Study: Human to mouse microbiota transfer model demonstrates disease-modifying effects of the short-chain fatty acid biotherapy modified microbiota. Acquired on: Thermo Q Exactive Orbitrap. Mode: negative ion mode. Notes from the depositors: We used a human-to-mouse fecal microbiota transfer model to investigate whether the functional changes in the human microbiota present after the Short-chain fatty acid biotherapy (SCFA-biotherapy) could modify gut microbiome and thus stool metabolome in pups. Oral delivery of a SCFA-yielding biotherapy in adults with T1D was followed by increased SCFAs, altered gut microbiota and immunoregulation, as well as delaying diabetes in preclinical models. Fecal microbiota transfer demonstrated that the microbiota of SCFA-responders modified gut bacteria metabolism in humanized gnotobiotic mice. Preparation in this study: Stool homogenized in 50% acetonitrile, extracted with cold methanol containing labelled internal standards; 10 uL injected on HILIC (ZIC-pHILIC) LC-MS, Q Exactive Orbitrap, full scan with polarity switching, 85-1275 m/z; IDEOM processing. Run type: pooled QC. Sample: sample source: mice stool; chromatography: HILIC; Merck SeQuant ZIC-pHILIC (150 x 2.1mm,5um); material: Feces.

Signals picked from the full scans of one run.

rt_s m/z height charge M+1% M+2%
657 261.0615 8.8e5 - - -
657 280.2363 6.2e5 - - -
657 538.1266 4.2e5 - - -
657 252.0991 3.3e5 - - -
657 216.0978 3.1e5 - - -
658 108.0503 4.1e5 - - -
658 150.0419 4.0e5 - - -
658 339.1314 3.8e5 - - -
658 193.0504 3.0e5 - - -
659 299.1365 2.3e6 - - -
659 307.1041 8.6e5 - - -
659 279.0974 8.0e5 - - -
659 259.0933 6.2e5 - - -
659 247.0828 4.8e5 - - -
659 114.0195 3.4e5 - - -
659 147.0663 2.8e5 - - -
659 221.0301 2.7e5 - - -
660 563.1397 1.2e6 - - -
660 252.0875 6.2e5 - - -
660 316.1514 5.3e5 - - -
660 225.1608 4.6e5 - - -
660 314.0877 4.1e5 - - -
660 257.0782 4.0e5 - - -
660 264.1091 2.7e5 - - -
661 137.1045 2.3e6 - - -
661 185.0454 2.2e6 1 10 -
661 256.0940 1.3e6 - - -
661 155.0350 6.2e5 - - -
661 115.0035 6.1e5 - - -
661 211.0723 5.5e5 - - -
661 283.0936 4.7e5 - - -
661 241.0828 4.5e5 - - -
661 216.0511 3.9e5 - - -
661 515.1535 3.8e5 - - -
661 398.1637 3.0e5 - - -
661 261.0984 2.9e5 - - -
661 126.0195 2.9e5 - - -
662 254.1031 8.1e5 - - -
662 144.0301 5.8e5 - - -
662 182.0128 4.7e5 - - -
662 137.0244 4.1e5 - - -
662 312.1085 3.6e5 - - -
663 361.1117 4.8e5 - - -
663 309.1453 3.9e5 - - -
663 273.0868 3.0e5 - - -
664 213.0519 3.0e5 - - -
665 276.0735 1.6e6 - - -
665 176.0564 1.3e6 - - -
665 154.0511 1.0e6 - - -
665 304.1034 8.1e5 - - -
665 234.0523 4.6e5 - - -
665 336.1084 3.1e5 - - -
665 174.0771 2.2e6 - - -
665 360.1427 7.7e5 - - -
665 261.1344 7.1e5 - - -
665 277.1289 7.0e5 - - -
665 285.0615 5.8e5 - - -
665 275.1129 3.7e5 - - -
665 191.0198 3.7e5 - - -
665 282.0579 3.4e5 - - -
665 445.1384 2.9e5 - - -
666 89.0242 1.1e6 - - -
666 296.1001 5.7e5 - - -
666 250.0722 3.9e5 - - -
666 198.0406 2.9e5 - - -
666 243.0617 2.7e5 - - -
667 182.0570 9.1e5 - - -
667 332.0776 8.1e5 - - -
667 230.0761 7.1e5 - - -
667 251.0230 3.7e5 - - -
667 513.1380 3.1e5 - - -
667 181.0599 3.0e5 - - -
669 204.0302 1.5e6 - - -
669 259.0705 4.3e5 - - -
669 288.0813 3.6e5 - - -
670 137.0356 1.7e6 - - -
670 309.1068 1.1e6 - - -
670 283.1302 4.7e5 - - -
670 323.1238 4.4e5 - - -
670 171.0775 3.4e5 - - -
670 172.0251 2.9e5 - - -
671 116.0716 1.8e6 - - -
671 273.0615 1.5e6 - - -
671 218.0666 1.1e6 - - -
671 167.0018 8.0e5 - - -
671 191.0826 7.4e5 - - -
671 347.1143 5.8e5 - - -
671 291.0721 5.6e5 - - -
671 212.0673 3.4e5 - - -
671 565.1177 3.3e5 - - -
671 422.1366 2.7e5 - - -
672 260.0772 2.0e6 1 13 -
672 197.0125 1.2e6 - - -
672 219.0510 8.6e5 - - -
672 117.0193 4.4e5 - - -
672 246.0614 4.2e5 - - -
673 239.1037 1.3e6 - - -
673 179.0824 8.3e5 - - -
673 350.1208 6.2e5 - - -
673 197.0930 5.6e5 - - -
673 178.0729 5.6e5 - - -
673 165.0767 4.6e5 - - -
673 385.1715 3.3e5 - - -
673 136.0403 3.1e5 - - -
673 394.1615 2.9e5 - - -
674 189.0332 5.3e5 - - -
674 158.0282 4.6e5 - - -
674 325.0977 3.5e5 - - -
674 371.1445 2.7e5 - - -
675 319.0607 9.7e5 - - -
675 284.0448 9.1e5 - - -
675 281.1144 8.1e5 - - -
675 199.0613 5.2e5 - - -
675 217.1193 4.6e5 - - -
675 244.0492 1.4e6 - - -
675 122.9757 8.2e5 - - -
675 446.1778 8.1e5 - - -
675 184.0251 4.1e5 - - -
676 159.0375 3.9e5 - - -
676 152.0355 3.0e5 - - -
676 372.1286 2.7e5 - - -
677 319.0821 1.8e6 - - -
677 189.0881 1.2e6 - - -
677 176.0022 8.8e5 - - -
677 181.0177 6.5e5 - - -
677 333.0958 4.9e5 - - -
677 413.1660 4.5e5 - - -
677 397.1865 4.4e5 - - -
677 108.0454 2.9e5 - - -
678 157.0506 1.3e6 - - -
678 449.1291 8.4e5 - - -
678 177.0767 6.5e5 - - -
678 188.0564 6.4e5 - - -
678 292.0819 4.0e5 - - -
678 180.0277 3.9e5 - - -
678 153.0192 3.8e5 - - -
678 168.0666 3.1e5 - - -
678 196.0284 3.0e5 - - -
678 339.0719 2.9e5 - - -
678 401.0739 2.8e5 - - -
679 292.1666 3.2e5 - - -
680 421.1350 1.0e6 - - -
680 399.1770 3.3e5 - - -
682 214.0831 5.6e5 - - -
682 150.0558 3.6e5 - - -
683 201.0516 1.6e6 - - -
683 269.1143 1.1e6 - - -
683 273.0807 3.7e5 - - -
683 262.0721 3.6e5 - - -
683 328.1029 2.7e5 - - -
684 154.0573 3.4e5 - - -
685 282.0289 9.0e5 - - -
685 219.0874 5.4e5 - - -
685 355.1010 4.8e5 - - -
685 193.0174 4.4e5 - - -
685 273.1336 3.8e5 - - -
685 219.0985 3.3e5 - - -
685 470.1875 3.1e5 - - -
685 234.0982 2.8e5 - - -
686 184.0728 3.7e5 - - -
686 387.1883 3.0e5 - - -
686 408.1158 6.6e5 - - -
686 236.0234 3.8e5 - - -
686 349.1146 3.2e5 - - -
687 172.0979 2.4e6 1 10 -
687 300.1206 1.7e6 - - -
687 270.1099 4.3e5 - - -
687 143.0588 3.9e5 - - -
687 187.0248 3.3e5 - - -
688 389.1729 7.3e5 1 29 -
688 169.0177 3.5e5 - - -
689 185.0931 7.3e5 - - -
689 143.0349 5.5e5 - - -
689 329.2192 4.8e5 - - -
689 150.0420 4.8e5 - - -
689 284.1253 3.1e5 - - -
689 171.0525 2.8e5 - - -
690 175.0611 1.4e6 1 11 -
690 292.0496 1.2e6 - - -
690 373.2086 2.7e5 - - -
691 327.0719 1.7e6 1 14 -
691 232.0826 1.2e6 - - -
691 313.1041 8.0e5 - - -
691 325.1536 4.9e5 - - -
691 223.0460 4.6e5 - - -
691 199.0248 4.6e5 - - -
692 172.0615 1.3e6 - - -
692 209.0124 7.9e5 - - -
692 353.0840 5.7e5 - - -
692 222.0704 3.5e5 - - -
692 414.1399 3.3e5 - - -
692 184.0978 3.0e5 - - -
692 275.1252 2.7e5 - - -
693 239.0676 3.9e5 - - -
694 173.0567 1.9e6 1 8 -
694 514.3245 1.2e6 - - -
694 258.1096 5.4e5 - - -
694 202.0357 4.3e5 - - -
694 345.0982 3.1e5 - - -
695 121.0293 5.5e5 - - -
695 170.0571 4.2e5 - - -
695 191.0198 2.8e5 - - -
696 216.1135 2.3e6 - - -
696 197.0455 9.9e5 - - -
697 259.1299 2.8e6 1 13 -
697 254.0391 5.9e5 - - -
697 416.0865 5.1e5 - - -
697 285.0945 3.6e5 - - -
697 347.0954 2.9e5 - - -
697 128.0351 2.4e6 - - -
697 343.1625 1.9e6 1 17 -
697 283.0785 1.2e6 - - -
697 171.0411 1.1e6 - - -
697 187.1087 1.0e6 - - -
697 256.1666 7.2e5 - - -
697 249.1090 4.0e5 - - -
697 225.0644 3.7e5 - - -
697 301.0522 3.4e5 - - -
697 391.1251 3.1e5 - - -
698 129.0193 1.0e6 - - -
698 275.0892 4.6e5 - - -
698 346.0799 4.3e5 - - -
698 202.1197 3.5e5 - - -
698 268.0943 3.5e5 - - -
698 223.0615 2.9e5 - - -
699 329.1023 6.2e5 - - -
699 160.0978 3.5e5 - - -
699 455.1667 3.5e5 - - -
699 211.0723 3.2e5 - - -
700 101.0242 6.4e5 - - -
700 321.0613 6.3e5 1 28 -
700 310.0939 4.9e5 - - -
700 515.3273 3.8e5 - - -
700 228.0514 3.8e5 - - -
700 334.1136 3.1e5 - - -
700 254.1148 2.9e5 - - -
700 194.0127 2.7e5 - - -
701 266.0894 2.8e6 - - -
701 147.0298 1.7e6 - - -
701 306.1194 8.8e5 - - -
701 198.0884 4.9e5 - - -
702 172.9913 6.8e5 - - -
702 138.0675 3.1e5 - - -
703 209.0457 3.3e5 - - -
703 256.0592 2.9e5 - - -
704 167.0349 4.1e5 - - -
704 511.1774 3.6e5 - - -
704 407.1614 3.2e5 - - -
704 277.1291 3.0e5 - - -
705 222.0983 1.3e6 - - -
705 347.1458 1.1e6 1 16 -
705 272.0891 1.1e6 1 15 -
705 133.0506 1.1e6 - - -
705 269.0782 4.9e5 - - -
705 263.0229 3.9e5 - - -
705 295.0487 3.0e5 - - -
705 320.0797 2.7e5 - - -
706 153.0392 2.7e6 2 14 -
706 267.0723 2.4e6 - - -
707 217.0358 4.7e5 - - -
708 225.0991 1.1e6 - - -
708 416.2141 3.6e5 - - -
708 318.0829 2.7e6 - - -
708 274.1410 1.8e6 1 11 -
708 329.1474 9.4e5 - - -
708 322.1156 5.9e5 - - -
708 313.0563 5.7e5 - - -
708 432.1498 4.5e5 - - -
708 349.1619 4.3e5 - - -
708 453.1508 3.7e5 - - -
708 178.0438 3.5e5 - - -
708 415.1739 3.4e5 - - -
708 173.0079 3.1e5 - - -
708 339.1924 3.1e5 - - -
709 180.0413 3.0e5 - - -
709 306.0652 2.7e5 - - -
710 373.1734 6.3e5 - - -
710 332.1467 3.6e5 - - -
710 289.0566 3.3e5 - - -
711 346.1619 6.2e5 - - -
712 273.1091 1.1e6 - - -
713 220.0395 1.7e6 - - -
713 121.0506 7.8e5 - - -
713 299.1247 3.0e5 - - -
713 277.0384 2.9e5 - - -
714 299.1002 1.1e6 - - -
714 319.1150 9.3e5 1 19 -
714 152.9958 5.1e5 - - -
714 135.0450 3.4e5 - - -
714 237.0409 3.0e5 - - -
714 123.0451 3.0e5 - - -
715 293.0880 8.0e5 - - -
715 425.1673 6.5e5 - - -
715 342.1185 4.7e5 - - -
715 146.0822 3.3e5 - - -
716 251.0773 2.3e6 - - -
716 431.0824 9.3e5 1 19 -
716 311.1369 4.2e5 - - -
717 187.0611 6.9e5 - - -
717 311.0758 3.2e5 - - -
717 407.1653 3.0e5 - - -
717 368.0983 2.8e5 - - -
717 296.0774 2.7e5 - - -
718 187.0359 2.0e6 - - -
718 581.1828 1.8e6 1 26 16
718 317.0812 1.5e6 - - -
718 214.0720 1.1e6 - - -
718 250.0391 8.1e5 - - -
718 240.0532 3.2e5 - - -
718 375.1409 3.0e5 - - -
718 286.1886 7.8e5 - - -
718 176.0352 7.0e5 - - -
719 203.0325 1.3e6 - - -
719 221.0234 3.7e5 - - -
719 158.0368 3.0e5 - - -
719 234.0382 2.8e5 - - -
720 222.0405 2.0e6 1 15 -
721 252.0734 1.9e6 - - -
721 178.0508 7.4e5 - - -
721 232.0283 6.0e5 - - -
721 354.1045 5.2e5 - - -
721 160.0402 4.0e5 - - -
721 298.1050 3.4e5 - - -
722 238.0580 1.3e6 - - -
722 258.1823 9.3e5 - - -
722 312.0700 6.8e5 - - -
722 108.0454 3.5e5 - - -
722 297.1455 3.1e5 - - -
722 132.0301 3.0e5 - - -
723 243.1238 9.2e5 - - -
723 470.1511 4.4e5 - - -
723 243.0623 3.4e5 - - -
724 162.0308 9.9e5 - - -
724 271.0936 6.9e5 - - -
724 237.0880 3.8e5 - - -
724 150.0555 2.8e5 - - -
725 185.0567 7.1e5 - - -
725 614.1918 3.5e5 - - -
725 456.1715 3.0e5 - - -
725 370.1352 3.0e5 - - -
726 206.0668 4.0e5 - - -
726 515.1987 3.0e5 - - -
727 473.1505 3.3e5 - - -
727 364.1236 2.7e5 - - -
728 255.0506 3.0e5 - - -
728 346.1130 2.7e5 - - -
728 161.0091 2.7e5 - - -
729 203.0672 2.4e6 - - -
729 244.0461 2.2e6 1 10 -
729 204.0298 1.6e6 - - -
729 316.1155 1.4e6 - - -
729 239.1034 9.1e5 - - -
729 440.1409 7.3e5 - - -
729 244.0935 6.4e5 - - -
729 149.0579 6.0e5 - - -
729 149.0668 5.0e5 - - -
729 149.0292 4.0e5 - - -
729 140.0352 3.4e5 - - -
729 202.0827 3.0e5 - - -
729 179.0350 1.6e6 - - -
729 119.0348 1.5e6 - - -
729 276.1086 1.2e6 - - -
729 361.1260 1.0e6 - - -
729 151.0497 9.2e5 - - -
729 186.0767 7.7e5 - - -
729 149.0557 4.9e5 - - -
729 184.9679 4.4e5 - - -
729 113.0356 3.7e5 - - -
729 149.0615 3.4e5 - - -
729 87.0085 3.4e5 - - -
729 277.1158 2.9e5 - - -
729 345.1301 2.8e5 - - -
729 193.0174 2.7e5 - - -
730 190.0544 6.6e5 - - -
730 337.0942 6.0e5 - - -
730 149.0331 5.9e5 - - -
730 240.0988 4.5e5 - - -
730 371.1444 2.9e5 - - -
730 301.1403 2.9e5 - - -
731 227.0558 6.2e5 - - -
731 269.1256 4.9e5 - - -
731 197.0050 3.5e5 - - -
731 293.0454 3.4e5 - - -
731 170.9969 3.2e5 - - -
732 372.0255 9.1e5 - - -
732 101.0241 6.5e5 - - -
732 395.1200 5.8e5 - - -
732 347.0962 4.7e5 - - -
732 306.0877 3.4e5 - - -
733 128.0716 1.2e6 - - -
733 171.0284 4.3e5 - - -
733 488.1075 3.9e5 - - -
733 331.1152 3.5e5 - - -
733 408.1508 3.2e5 - - -
734 203.0924 1.3e6 - - -
734 333.1459 9.5e5 - - -
734 149.0261 4.8e5 - - -
734 302.0458 4.1e5 - - -
735 381.0279 1.1e6 - - -
735 409.0419 8.8e5 - - -
